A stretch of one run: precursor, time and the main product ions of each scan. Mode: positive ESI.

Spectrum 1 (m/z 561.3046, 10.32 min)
179.1434 45
221.1432 48
331.2975 56
411.1902 49
415.0269 43
457.2670 64
515.3282 206
544.3664 56
545.2916 49
559.3852 999
559.5135 276

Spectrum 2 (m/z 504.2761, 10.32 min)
158.0598 253
221.1430 241
237.1034 301
278.2101 325
287.2417 265
368.9956 253
379.2808 301
411.2617 265
415.2324 205
455.2770 253
456.2625 289
457.2790 999
458.2713 265
464.9525 229
501.3088 421
501.3393 458
501.3803 674
502.3541 566

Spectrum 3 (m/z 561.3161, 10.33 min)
80.9478 36
84.0448 43
130.1559 34
218.9217 36
282.2838 64
310.3001 70
415.7222 34
457.2369 35
457.2717 52
476.2429 46
503.5146 45
515.3186 133
516.3202 42
559.3834 842
559.5207 307
559.7955 37
561.3217 999

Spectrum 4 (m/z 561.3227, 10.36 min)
118.0893 39
171.1404 39
185.0879 38
355.7910 36
457.2798 59
515.3293 85
533.3369 44
557.9892 56
559.3030 43
559.3777 846
559.5240 238
561.3236 999

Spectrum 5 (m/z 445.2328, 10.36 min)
149.0254 205
181.1987 197
191.9011 139
205.1101 197
261.1447 262
316.9823 197
341.1605 197
354.2359 180
399.2289 410
400.2410 516
404.9708 164
411.3231 147
443.3019 951
443.3421 999

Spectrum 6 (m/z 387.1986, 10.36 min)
103.0376 65
162.9989 57
186.2197 49
221.0933 87
247.1572 54
296.2910 60
321.2423 62
337.1707 43
339.2231 62
341.1992 198
342.1968 52
385.1543 114
385.2589 206
387.1986 999

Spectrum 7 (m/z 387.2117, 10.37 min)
133.0919 273
136.8937 265
169.0686 164
204.9964 179
251.1915 211
283.1642 242
309.3018 125
341.1911 999
343.2021 195
345.2265 172
385.2545 991
385.2898 663

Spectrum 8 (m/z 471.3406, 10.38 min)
98.1063 856
123.0805 963
155.0296 820
156.0883 713
259.1103 784
293.2135 999
335.2800 820
355.2287 606
373.2118 784
379.2849 642
425.2908 642
468.2540 642
469.3256 713
469.4363 999

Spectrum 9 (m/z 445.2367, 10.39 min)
172.1181 38
177.0903 52
184.8937 46
190.9045 34
191.1502 52
341.1922 75
369.2361 39
379.0129 36
399.2371 75
400.2318 41
400.8438 39
412.8295 47
442.7182 34
443.2022 42
443.3337 302
445.2390 999

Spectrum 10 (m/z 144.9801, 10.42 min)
103.9549 73
121.9653 999
131.9601 209
144.9817 348

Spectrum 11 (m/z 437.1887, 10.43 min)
87.0432 187
98.9836 999
116.9952 93
140.0779 75
204.0565 60
225.1701 70
250.9680 75
255.1271 60
259.1723 73
298.9807 42
303.1152 57
319.1448 119
354.9845 60
395.2394 65
396.9887 47
399.3133 49
437.1923 475

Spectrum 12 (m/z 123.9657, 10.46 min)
108.0645 304
116.9618 232
123.9629 999

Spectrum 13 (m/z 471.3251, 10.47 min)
97.1029 59
133.0807 40
151.1088 36
152.1390 59
171.1432 51
269.0432 70
304.9765 49
374.1729 47
468.3179 42
468.4278 64
468.5260 62
469.2267 38
469.3089 70
469.3539 66
469.4159 34
471.3299 999

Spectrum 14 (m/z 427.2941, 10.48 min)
176.0867 551
181.0029 999
203.1134 827
242.2867 654
259.0894 862
259.1359 793
295.1898 758
303.3000 999
336.3252 999
386.9792 793
425.0091 586

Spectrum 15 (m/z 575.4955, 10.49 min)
124.0837 82
135.0004 68
225.1055 96
227.0833 86
261.1373 103
270.0657 92
357.1640 82
427.3001 120
439.1758 72
469.3083 99
473.1942 75
475.9966 137
527.3524 144
568.9666 75
572.3365 72
573.3563 999
573.8317 86
575.4875 113

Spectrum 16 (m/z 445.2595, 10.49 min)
88.0495 215
158.9657 183
205.1004 193
241.1032 344
266.1192 548
311.3069 204
342.1924 204
362.9785 226
375.2030 247
399.2357 397
400.2400 569
400.2789 505
402.0031 183
403.4864 236
427.2046 183
427.3535 247
438.9177 193
443.3149 999

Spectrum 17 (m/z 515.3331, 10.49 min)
91.0634 312
169.1911 484
193.1698 515
219.1141 390
294.9328 796
318.9898 515
331.1601 297
336.8029 297
370.2789 421
403.8059 531
469.3173 999
512.5003 250
512.7449 250
513.3586 250

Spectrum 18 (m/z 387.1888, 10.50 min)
123.0816 184
171.0186 298
283.1529 347
304.9707 135
321.1446 227
341.1955 361
342.1970 135
343.1978 127
360.2593 163
384.2795 248
385.1285 135
385.2578 999

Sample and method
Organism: Homo sapiens
Mass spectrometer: maXis impact HD
Preparation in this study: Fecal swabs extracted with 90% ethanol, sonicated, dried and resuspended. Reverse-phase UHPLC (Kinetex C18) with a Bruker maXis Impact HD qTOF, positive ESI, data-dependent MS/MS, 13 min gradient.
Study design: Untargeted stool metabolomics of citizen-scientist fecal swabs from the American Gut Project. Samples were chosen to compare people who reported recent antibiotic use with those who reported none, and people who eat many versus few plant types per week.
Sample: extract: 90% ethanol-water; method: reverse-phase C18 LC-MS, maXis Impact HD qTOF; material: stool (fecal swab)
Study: American Gut Phase 1 - Metabolomics
Tags: human, stool, fecal, metabolome
